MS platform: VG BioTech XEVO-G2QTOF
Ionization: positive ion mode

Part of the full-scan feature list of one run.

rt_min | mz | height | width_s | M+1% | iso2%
2.65 | 425.153 | 4.2e2 | 3 | - | -
2.65 | 618.222 | 2.6e2 | 9 | - | -
2.65 | 371.153 | 2.5e2 | 16 | - | -
2.65 | 632.212 | 1.9e2 | 8 | - | -
2.65 | 448.158 | 1.9e2 | 8 | - | -
2.65 | 415.651 | 1.9e2 | 5 | - | -
2.65 | 199.987 | 1.8e2 | 15 | - | -
2.65 | 234.108 | 1.8e2 | 8 | - | -
2.65 | 367.671 | 1.7e2 | 12 | - | -
2.65 | 617.194 | 1.4e2 | 4 | - | -
2.66 | 137.059 | 5.0e2 | 4 | - | -
2.66 | 709.191 | 3.5e2 | 7 | - | -
2.66 | 822.311 | 2.5e2 | 5 | - | -
2.66 | 182.987 | 1.9e2 | 9 | - | -
2.66 | 383.154 | 1.6e2 | 7 | - | -
2.68 | 497.237 | 3.4e2 | 8 | - | -
2.68 | 115.086 | 3.2e2 | 7 | - | -
2.68 | 298.093 | 3.1e2 | 8 | - | -
2.68 | 424.670 | 3.0e2 | 16 | - | -
2.69 | 297.142 | 4.8e2 | 7 | - | -
2.69 | 617.239 | 2.9e2 | 8 | - | -
2.69 | 329.126 | 1.6e2 | 6 | - | -
2.71 | 296.134 | 3.6e2 | 5 | - | -
2.71 | 617.219 | 2.6e2 | 9 | - | -
2.71 | 402.666 | 2.0e2 | 7 | - | -
2.71 | 337.128 | 1.4e2 | 11 | - | -
2.75 | 289.110 | 4.3e2 | 8 | - | -
2.75 | 442.167 | 3.7e2 | 11 | - | -
2.75 | 663.254 | 3.3e2 | 9 | - | -
2.75 | 110.020 | 2.3e2 | 9 | - | -
2.75 | 320.168 | 1.7e2 | 7 | - | -
2.75 | 371.650 | 1.5e2 | 11 | - | -
2.76 | 256.129 | 4.2e2 | 4 | - | -
2.76 | 328.123 | 3.9e2 | 14 | - | -
2.76 | 346.132 | 3.6e2 | 6 | - | -
2.76 | 308.166 | 3.1e2 | 8 | - | -
2.76 | 113.962 | 1.3e2 | 13 | - | -
2.78 | 424.158 | 4.3e2 | 14 | - | -
2.78 | 499.247 | 3.9e2 | 13 | - | -
2.78 | 440.668 | 3.1e2 | 16 | - | -
